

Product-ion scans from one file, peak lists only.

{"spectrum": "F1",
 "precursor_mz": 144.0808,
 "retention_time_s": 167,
 "peaks": [[103.054, 1], [117.070, 3], [127.054, 1], [144.081, 100]]}
